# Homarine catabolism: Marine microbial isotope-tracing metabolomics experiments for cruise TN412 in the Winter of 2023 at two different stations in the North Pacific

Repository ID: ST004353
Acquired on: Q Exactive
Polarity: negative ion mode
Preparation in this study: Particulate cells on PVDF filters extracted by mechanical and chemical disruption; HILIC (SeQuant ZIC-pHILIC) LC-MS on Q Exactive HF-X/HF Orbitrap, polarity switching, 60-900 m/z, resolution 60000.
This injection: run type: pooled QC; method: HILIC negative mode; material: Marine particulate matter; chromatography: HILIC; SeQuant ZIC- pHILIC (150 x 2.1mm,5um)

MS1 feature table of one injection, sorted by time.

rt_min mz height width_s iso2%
0.08 112.039 5.0e5 3 -
0.08 85.999 5.0e5 3 -
0.08 126.030 4.6e5 4 -
0.08 100.039 4.6e5 3 -
0.08 112.003 4.3e5 3 -
0.08 154.061 4.0e5 3 -
0.08 88.003 3.1e5 3 -
0.08 115.003 3.0e5 3 -
0.08 87.019 2.3e5 5 -
0.08 165.041 2.3e5 7 -
0.08 112.998 1.9e5 3 -
0.08 125.023 1.5e5 4 -
0.08 112.985 1.3e5 4 -
0.08 148.015 1.3e5 5 -
0.08 112.014 1.2e5 5 -
0.09 76.969 4.2e5 4 -
0.09 198.023 8.1e4 4 -
0.13 61.017 5.6e5 9 -
0.13 303.903 2.5e5 9 -
0.13 336.889 2.3e5 9 -
0.13 250.920 2.0e5 16 -
0.13 283.907 1.3e5 10 -
0.13 98.955 1.2e5 6 -
0.13 74.961 7.0e4 6 -
0.14 85.028 5.2e5 18 -
0.14 230.936 2.6e5 23 -
0.14 356.885 2.6e5 7 -
0.14 114.935 1.8e5 4 -
0.14 707.768 1.2e5 5 -
0.16 356.904 1.4e5 34 -
0.16 102.055 1.1e5 69 -
0.16 61.027 1.0e5 76 -
0.17 738.758 4.7e5 15 -
0.17 601.804 2.4e5 15 -
0.19 685.775 5.7e5 20 -
0.19 453.850 5.6e5 20 -
0.19 348.388 4.9e5 14 -
0.19 484.851 4.6e5 33 -
0.19 368.384 4.4e5 22 -
0.19 283.264 4.3e5 132 -
0.19 401.370 4.2e5 21 -
0.19 202.952 2.5e5 27 -
0.19 613.298 2.4e5 5 -
0.19 791.740 2.4e5 21 -
0.19 590.815 2.3e5 15 -
0.19 754.083 2.2e5 11 -
0.19 802.741 1.9e5 17 -
0.19 420.864 1.3e5 19 -
0.19 719.263 1.2e5 16 -
0.19 643.797 1.2e5 14 -
0.19 877.708 9.7e4 15 -
0.19 256.927 8.8e4 5 -
0.19 235.121 7.7e4 6 -
0.19 663.808 6.7e4 7 -
0.21 654.788 3.7e5 10 -
0.21 771.744 3.5e5 9 -
0.21 378.886 1.9e5 22 -
0.21 295.405 1.9e5 24 -
0.21 580.313 1.5e5 17 -
0.21 119.048 1.1e5 13 -
0.21 686.278 1.1e5 18 -
0.21 121.028 1.0e5 14 -
0.21 215.010 1.0e5 8 -
0.21 203.093 9.9e4 11 -
0.22 116.024 3.3e5 13 -
0.22 119.060 2.6e5 9 -
0.22 652.790 2.5e5 14 -
0.22 213.089 2.1e5 14 -
0.22 560.316 2.0e5 14 -
0.22 95.060 1.5e5 11 -
0.22 239.105 9.0e4 7 -
0.22 66.017 8.6e4 7 -
0.24 164.964 1.9e5 10 -
0.24 171.960 1.6e5 12 -
0.24 204.089 1.6e5 7 -
0.24 110.071 1.0e5 12 -
0.24 167.960 7.7e4 9 -
0.25 111.055 5.7e5 14 -
0.25 96.056 4.8e5 11 -
0.25 225.089 2.1e5 11 -
0.25 107.037 1.7e5 13 -
0.25 210.078 1.6e5 12 -
0.25 122.071 1.5e5 34 -
0.25 732.093 1.5e5 19 -
0.25 146.046 1.3e5 7 -
0.25 431.868 9.9e4 7 -
0.25 123.828 7.0e4 6 -
0.25 123.873 6.6e4 18 -
0.27 526.828 3.3e5 12 -
0.27 666.281 1.6e5 19 -
0.29 61.001 5.0e5 74 -
0.29 844.722 2.0e5 13 -
0.29 547.828 1.1e5 17 -
0.29 758.752 8.9e4 6 -
0.30 61.017 3.2e5 10 -
0.30 613.800 3.1e5 15 -
0.30 621.816 1.2e5 13 -
0.32 61.002 3.0e5 9 -
0.32 633.295 1.4e5 17 -
0.32 767.414 1.2e5 19 -
0.32 115.050 8.2e4 6 -
0.32 146.965 7.8e4 8 -
0.33 707.770 1.2e5 9 -
0.35 368.884 2.2e5 32 -
0.35 71.013 9.6e4 31 -
0.38 300.979 1.2e5 8 -
0.38 235.121 7.0e4 11 -
0.39 189.942 2.6e5 34 -
0.39 185.975 1.2e5 25 -
0.39 760.750 1.2e5 7 -
0.39 101.023 6.7e4 7 -
0.41 214.080 1.7e5 10 -
0.41 190.943 1.6e5 28 -
0.41 256.236 1.4e5 37 -
0.41 283.906 1.2e5 10 -
0.41 101.035 8.3e4 11 -
0.41 124.971 8.1e4 14 -
0.41 99.055 7.1e4 5 -
0.42 114.935 9.7e4 28 -
0.42 138.019 7.4e4 17 -
0.44 117.019 1.4e5 32 -
0.44 110.024 1.2e5 20 -
0.44 110.071 9.0e4 8 -
0.46 205.159 1.6e5 91 -
0.46 150.030 9.0e4 10 -
0.46 93.019 7.7e4 18 -
0.47 115.003 4.8e4 11 -
0.49 85.028 2.4e5 102 -
0.49 85.040 8.7e4 11 -
0.49 97.003 7.1e4 10 -
0.49 122.054 7.0e4 23 -
0.50 124.001 1.8e5 13 -
0.50 312.012 1.1e5 54 -
0.50 137.071 6.8e4 7 -
0.50 191.057 6.7e4 13 -
0.52 237.089 9.0e4 31 -
0.52 176.093 7.1e4 6 -
0.54 61.017 5.2e5 8 -
0.54 117.091 1.0e5 18 -
0.54 125.071 8.6e4 37 -
0.54 119.043 6.0e4 5 -
0.55 61.017 2.9e5 7 -
0.55 61.115 2.1e5 57 -
0.55 214.080 1.2e5 20 -
0.55 159.030 6.9e4 10 -
0.55 206.046 6.2e4 10 -
0.57 825.729 9.7e4 12 -
0.57 409.867 9.5e4 17 -
0.57 215.010 6.9e4 6 -
0.58 199.062 1.0e5 11 -
0.58 132.019 9.6e4 13 -
0.58 193.073 8.2e4 16 -
0.58 580.313 7.6e4 7 -
0.58 242.104 7.0e4 15 -
0.58 152.082 6.9e4 8 -
0.58 108.032 6.6e4 10 -
0.58 172.051 5.7e4 17 -
0.60 515.832 8.2e4 16 -
0.60 283.907 7.5e4 8 -
0.62 134.054 7.6e4 14 -
0.62 123.872 5.3e4 17 -
0.63 227.105 7.6e4 13 -
0.63 164.065 5.4e4 10 -
0.65 442.866 6.6e4 9 -
0.65 108.045 6.3e4 11 -
0.66 462.850 9.7e4 12 -
0.66 83.043 9.0e4 35 -
0.66 205.073 8.5e4 20 -
0.66 277.925 5.8e4 11 -
0.68 61.036 1.0e5 36 -
0.68 116.034 8.6e4 9 -
0.68 158.035 6.3e4 30 -
0.68 176.046 5.6e4 10 -
0.69 696.775 1.0e5 11 -
0.69 272.019 7.2e4 15 -
0.73 131.043 8.3e4 44 -
0.73 121.028 7.7e4 25 -
0.73 154.061 5.8e4 13 -
0.74 103.029 8.8e4 21 -
0.76 61.998 1.1e5 7 -
0.76 377.983 7.3e4 20 -
0.76 139.062 6.7e4 22 -
0.76 180.926 5.7e4 6 -
0.76 293.176 5.1e4 7 -
0.77 124.971 6.7e4 8 -
0.79 336.328 1.0e5 69 -
0.79 82.048 6.3e4 8 -
0.79 64.018 6.0e4 9 -
0.80 177.041 5.6e4 9 -
0.82 110.071 9.6e4 18 -
0.82 251.105 6.8e4 13 -
0.85 172.070 7.5e4 17 -
0.85 149.071 6.9e4 20 -
0.87 336.889 8.8e4 33 -
0.87 61.036 7.6e4 11 -
0.87 107.060 6.4e4 9 -
0.88 225.089 1.8e5 13 -
0.88 188.057 1.6e5 15 -
0.88 214.080 1.4e5 25 -
0.88 187.073 9.8e4 47 -
0.88 255.100 8.2e4 19 -
0.88 148.070 6.0e4 13 -
0.88 93.019 5.8e4 14 -
0.90 138.066 4.1e5 53 -
0.90 104.024 2.1e5 14 -
0.90 107.037 2.1e5 45 -
0.90 230.105 8.4e4 30 -
0.90 180.077 7.4e4 7 -
0.90 193.073 7.3e4 24 -
0.90 132.039 7.1e4 7 -
0.90 61.037 6.7e4 6 -
0.90 141.066 5.1e4 7 -
0.90 126.030 4.9e4 11 -
0.91 471.943 7.0e4 17 -
0.91 123.030 5.8e4 18 -
0.91 124.059 5.8e4 6 -
0.91 96.969 5.4e4 7 -
0.91 217.084 4.9e4 12 -
0.93 172.051 6.7e4 6 -
0.93 99.055 5.9e4 15 -
0.94 132.019 8.7e4 29 -
0.94 224.094 8.0e4 54 -
0.94 96.044 7.9e4 89 -
0.94 149.054 6.9e4 15 -
0.94 178.073 6.8e4 10 -
0.94 176.093 6.4e4 14 -
0.94 167.960 5.5e4 17 -
0.94 135.038 5.0e4 14 -
0.94 115.014 4.9e4 23 -
0.96 174.067 1.4e5 33 -
0.96 87.008 5.7e4 22 -
0.96 175.098 5.5e4 12 -
0.97 140.977 4.2e5 29 -
0.97 185.083 2.4e5 15 -
0.97 213.089 2.2e5 15 -
0.97 129.045 8.4e4 11 -
0.97 137.054 7.2e4 7 -
0.97 215.009 6.5e4 11 -
0.97 215.105 6.1e4 9 -
0.97 187.081 6.0e4 7 -
0.97 135.970 5.1e4 5 -
0.99 135.067 3.3e5 28 -
0.99 348.888 1.0e5 15 -
0.99 147.056 6.7e4 29 -
0.99 277.925 6.6e4 13 -
0.99 164.065 6.1e4 10 -
0.99 214.109 5.3e4 8 -
1.00 94.040 1.9e5 20 -
1.00 134.054 6.8e4 16 -
1.00 80.024 5.8e4 15 -
1.00 409.867 5.7e4 14 -
1.02 61.998 1.3e5 222 -
1.02 164.057 6.8e4 7 -
1.02 151.039 5.2e4 7 -
1.05 199.073 1.2e5 22 -
1.05 68.024 6.1e4 14 -
1.05 239.140 5.8e4 15 -
1.07 135.944 2.6e5 39 -
1.07 226.085 7.8e4 10 -
1.07 61.004 6.9e4 10 -
1.07 118.941 5.4e4 15 -
1.07 129.091 5.4e4 7 -
1.08 272.019 6.8e4 47 -
1.08 295.405 5.6e4 7 -
1.10 96.969 5.5e4 18 -
1.11 117.091 9.2e4 44 -
1.11 123.970 6.9e4 32 -
1.14 164.065 5.1e4 10 -
1.14 135.970 4.6e4 5 -
1.16 63.999 8.4e4 211 -
1.17 368.885 7.4e4 6 -
1.17 211.912 6.1e4 19 -
1.17 303.903 5.1e4 10 -
1.19 119.043 6.4e4 6 -
1.19 149.071 5.6e4 7 -
1.19 141.066 5.2e4 9 -
1.19 148.070 5.1e4 8 -
1.21 284.268 1.0e5 130 -
1.21 229.084 8.5e4 38 -
1.21 176.093 6.8e4 14 -
1.21 134.054 5.7e4 9 -
1.22 134.059 1.2e5 6 -
1.22 377.983 7.9e4 6 -
1.22 61.004 7.3e4 18 -
1.22 187.098 5.5e4 11 -
1.22 64.005 5.0e4 7 -
1.22 182.047 5.0e4 11 -
1.24 226.073 4.9e4 4 -
1.27 180.925 5.4e4 5 -
1.27 187.081 4.7e4 7 -
1.27 129.091 4.6e4 6 -
1.28 197.083 7.6e4 9 -
1.28 179.093 5.1e4 18 -
1.30 61.036 7.4e4 24 -
1.30 165.041 5.5e4 16 -
1.30 771.743 4.9e4 8 -
1.31 298.943 5.0e5 7 -
1.31 300.980 9.6e4 24 -
1.33 351.045 2.0e5 7 -
1.33 601.802 5.4e4 5 -
1.36 365.060 7.0e4 9 -
1.36 184.007 6.9e4 31 -
1.36 185.975 4.7e4 7 -
1.37 61.017 4.0e5 5 -
1.37 315.064 9.5e4 7 -
1.37 200.057 9.0e4 9 -
1.37 205.073 8.9e4 56 -
1.37 249.186 8.6e4 15 -
1.37 108.045 7.2e4 29 -
1.37 215.094 6.3e4 17 -
1.37 229.084 6.3e4 4 -
1.37 89.023 6.3e4 10 -
1.37 107.060 6.2e4 10 -
1.37 164.065 6.2e4 12 -
1.37 180.077 5.9e4 10 -
1.37 149.071 5.7e4 13 -
1.37 172.051 5.3e4 22 -
1.37 100.002 4.8e4 19 -
1.37 217.084 4.7e4 6 -
1.39 301.048 1.9e5 7 -
1.39 225.186 1.4e5 10 -
1.39 317.212 1.2e5 13 -
1.39 122.054 6.6e4 33 -
1.39 132.019 5.8e4 13 -
1.39 402.872 5.1e4 5 -
1.39 257.116 5.1e4 13 -
1.39 137.054 5.0e4 5 -
1.40 287.033 9.1e4 6 -
1.43 267.197 2.5e5 12 -
1.43 236.096 8.8e4 5 -
1.43 121.028 7.6e4 17 -
1.43 359.223 7.3e4 12 -
1.43 215.010 6.6e4 85 -
1.43 168.049 6.2e4 30 -
1.43 239.129 5.7e4 7 -
1.45 289.181 1.9e5 9 -
1.45 214.080 1.5e5 67 -
1.45 387.170 6.2e4 9 -
1.46 199.170 4.4e5 10 -
1.46 293.176 3.9e5 12 -
1.46 237.036 1.7e5 6 -
1.46 309.171 1.5e5 8 -
1.46 337.239 8.8e4 13 -
1.46 223.170 5.4e4 6 -
1.46 293.212 5.4e4 7 -
1.46 226.950 4.9e4 5 -
1.48 269.213 1.9e5 10 -
1.48 331.192 1.9e5 13 -
1.48 334.211 9.6e4 14 -
1.48 227.202 9.1e4 13 -
1.48 72.992 9.1e4 24 -
1.48 159.030 8.8e4 26 -
1.48 170.996 5.2e4 5 -
1.48 215.068 4.8e4 20 -
1.48 285.207 4.8e4 14 -
1.49 261.150 1.4e5 10 -
1.49 221.155 8.3e4 14 -
1.49 231.139 7.5e4 6 -
1.49 401.370 6.4e4 10 -
1.49 329.176 6.4e4 16 -
1.49 313.182 5.5e4 9 -
1.51 291.197 1.5e5 10 -
1.51 185.154 1.1e5 12 -
1.51 307.192 9.5e4 15 -
1.51 329.128 9.4e4 8 -
1.51 315.197 7.0e4 12 -
1.51 200.173 6.9e4 9 -
1.51 212.235 5.3e4 7 -
1.52 134.071 3.1e5 114 -
1.52 123.067 1.8e5 18 -
1.52 119.010 9.4e4 4 -
1.52 305.176 7.2e4 12 -
1.52 203.013 5.4e4 4 -
1.52 148.070 5.3e4 21 -
1.52 579.811 5.2e4 5 -
1.54 333.207 3.9e5 14 -
1.54 263.165 2.0e5 11 -
1.54 94.040 1.8e5 21 -
1.54 142.040 1.3e5 22 -
1.54 265.181 1.2e5 12 -
1.54 237.089 1.0e5 22 -
1.54 147.056 8.3e4 25 -
1.54 80.024 7.9e4 33 -
1.54 229.084 7.8e4 25 -
1.54 164.057 7.4e4 22 -
1.54 335.223 6.6e4 5 -
1.54 325.202 5.0e4 11 -
1.55 171.138 5.6e5 9 -
1.55 162.982 3.9e5 5 -
1.55 118.991 2.1e5 5 -
1.55 349.202 1.5e5 15 -
1.55 323.223 7.0e4 20 -
1.55 108.044 6.8e4 14 -
1.55 345.171 5.6e4 12 -
1.55 119.043 5.5e4 13 -
1.55 195.051 5.4e4 7 -
1.55 85.003 5.1e4 7 -
1.57 277.145 7.0e4 20 -
1.57 89.023 7.0e4 17 -
1.57 283.192 6.2e4 11 -
